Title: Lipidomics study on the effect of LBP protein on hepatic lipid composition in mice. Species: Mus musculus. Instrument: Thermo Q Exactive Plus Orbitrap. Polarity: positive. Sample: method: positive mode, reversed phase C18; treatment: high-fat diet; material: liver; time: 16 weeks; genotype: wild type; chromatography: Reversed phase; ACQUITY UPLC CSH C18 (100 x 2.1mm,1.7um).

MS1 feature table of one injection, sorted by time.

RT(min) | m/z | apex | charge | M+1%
15.82 | 867.7860 | 1.6e5 | - | -
15.82 | 229.6862 | 1.3e5 | - | -
15.82 | 546.4029 | 1.2e5 | - | -
15.82 | 446.3493 | 1.2e5 | - | -
15.82 | 219.2117 | 1.2e5 | - | -
15.82 | 937.9033 | 1.2e5 | - | -
15.84 | 876.8048 | 3.7e5 | - | -
15.84 | 1029.8731 | 3.4e5 | - | -
15.84 | 912.7639 | 2.3e5 | - | -
15.84 | 874.7852 | 1.9e5 | - | -
15.84 | 1023.8195 | 1.5e5 | - | -
15.84 | 280.2645 | 1.4e5 | - | -
15.84 | 513.8449 | 1.2e5 | - | -
15.84 | 932.7694 | 1.1e5 | - | -
15.86 | 972.8035 | 2.3e6 | 1 | 62
15.86 | 625.5222 | 3.9e5 | - | -
15.86 | 1015.8575 | 2.4e5 | - | -
15.86 | 986.8009 | 2.1e5 | - | -
15.86 | 1543.9622 | 1.3e5 | - | -
15.88 | 965.7039 | 9.9e5 | 1 | 69
15.88 | 830.7289 | 5.0e5 | 1 | 58
15.88 | 835.6824 | 1.9e5 | - | -
15.88 | 1521.0587 | 1.9e5 | - | -
15.88 | 209.1546 | 1.4e5 | - | -
15.88 | 687.2056 | 1.2e5 | - | -
15.88 | 236.1900 | 1.1e5 | - | -
15.91 | 996.8042 | 1.9e6 | 1 | 69
15.91 | 994.7907 | 1.2e6 | 1 | 89
15.91 | 989.7042 | 1.1e6 | - | -
15.91 | 816.7108 | 1.0e6 | - | -
15.91 | 999.7461 | 5.3e5 | 1 | 70
15.91 | 821.6672 | 4.8e5 | 1 | 47
15.91 | 863.6960 | 4.3e5 | - | -
15.91 | 991.7123 | 4.0e5 | - | -
15.91 | 226.9525 | 3.5e5 | - | -
15.91 | 1022.8152 | 2.5e5 | - | -
15.91 | 1015.7215 | 1.4e5 | - | -
15.91 | 445.1219 | 1.4e5 | - | -
15.91 | 301.1423 | 1.3e5 | - | -
15.91 | 261.2225 | 1.2e5 | - | -
15.91 | 900.7990 | 9.9e4 | - | -
15.93 | 889.6719 | 1.7e6 | 1 | 49
15.93 | 1229.3512 | 9.2e5 | 1 | 101
15.93 | 1244.3663 | 5.0e5 | 1 | 122
15.93 | 237.2224 | 2.3e5 | - | -
15.93 | 518.4075 | 2.2e5 | - | -
15.93 | 488.3969 | 2.2e5 | - | -
15.93 | 217.1822 | 2.0e5 | - | -
15.93 | 220.9354 | 1.6e5 | - | -
15.93 | 328.3223 | 1.5e5 | - | -
15.93 | 267.2329 | 1.3e5 | - | -
15.93 | 217.4333 | 1.1e5 | - | -
15.96 | 952.8379 | 1.2e6 | 1 | 67
15.96 | 550.5947 | 9.6e5 | - | -
15.96 | 938.8250 | 9.5e5 | 1 | 66
15.96 | 939.6876 | 8.9e5 | 1 | 70
15.96 | 885.7917 | 3.3e5 | - | -
15.96 | 910.7650 | 2.8e5 | 1 | 46
15.96 | 751.5656 | 1.9e5 | - | -
15.96 | 277.9112 | 1.2e5 | - | -
15.96 | 463.1492 | 1.2e5 | - | -
15.96 | 708.5152 | 1.1e5 | - | -
15.98 | 847.6824 | 2.7e6 | 1 | 65
15.98 | 863.6568 | 5.5e5 | 1 | 54
15.98 | 740.6794 | 4.2e5 | 1 | 59
15.98 | 304.8956 | 1.9e5 | - | -
15.98 | 769.5989 | 1.7e5 | 1 | 57
15.98 | 239.2259 | 1.2e5 | - | -
15.98 | 270.2154 | 1.2e5 | - | -
16.00 | 766.6954 | 1.2e6 | 1 | 54
16.00 | 771.6509 | 5.0e5 | - | -
16.00 | 829.7289 | 3.7e5 | - | -
16.00 | 954.7502 | 2.0e5 | - | -
16.00 | 811.6462 | 1.3e5 | - | -
16.00 | 311.1276 | 1.3e5 | - | -
16.00 | 216.9236 | 1.0e5 | - | -
16.02 | 718.8200 | 1.7e6 | 1 | 50
16.02 | 906.7588 | 1.6e6 | 1 | 63
16.02 | 797.6667 | 1.0e6 | 1 | 58
16.02 | 911.7141 | 6.5e5 | 1 | 78
16.02 | 992.8575 | 4.5e5 | - | -
16.02 | 861.6986 | 3.2e5 | 1 | 71
16.02 | 937.7300 | 2.2e5 | - | -
16.02 | 1007.8758 | 1.9e5 | - | -
16.02 | 492.4068 | 1.4e5 | - | -
16.02 | 1002.7637 | 1.2e5 | - | -
16.05 | 856.7431 | 1.1e6 | 1 | 75
16.05 | 932.7737 | 7.7e5 | 1 | 65
16.05 | 1497.9749 | 7.3e5 | 1 | 67
16.05 | 888.8074 | 6.5e5 | 1 | 61
16.05 | 962.8069 | 5.0e5 | 1 | 56
16.05 | 961.8015 | 4.8e5 | - | -
16.05 | 764.5778 | 4.5e5 | - | -
16.05 | 839.6571 | 4.2e5 | - | -
16.05 | 855.7438 | 2.6e5 | - | -
16.05 | 1519.9609 | 2.6e5 | 1 | 93
16.05 | 771.6139 | 2.4e5 | 1 | 49
16.05 | 512.4179 | 1.7e5 | - | -
16.07 | 1475.9962 | 2.0e6 | 1 | 93
16.07 | 1454.0157 | 1.9e6 | 1 | 88
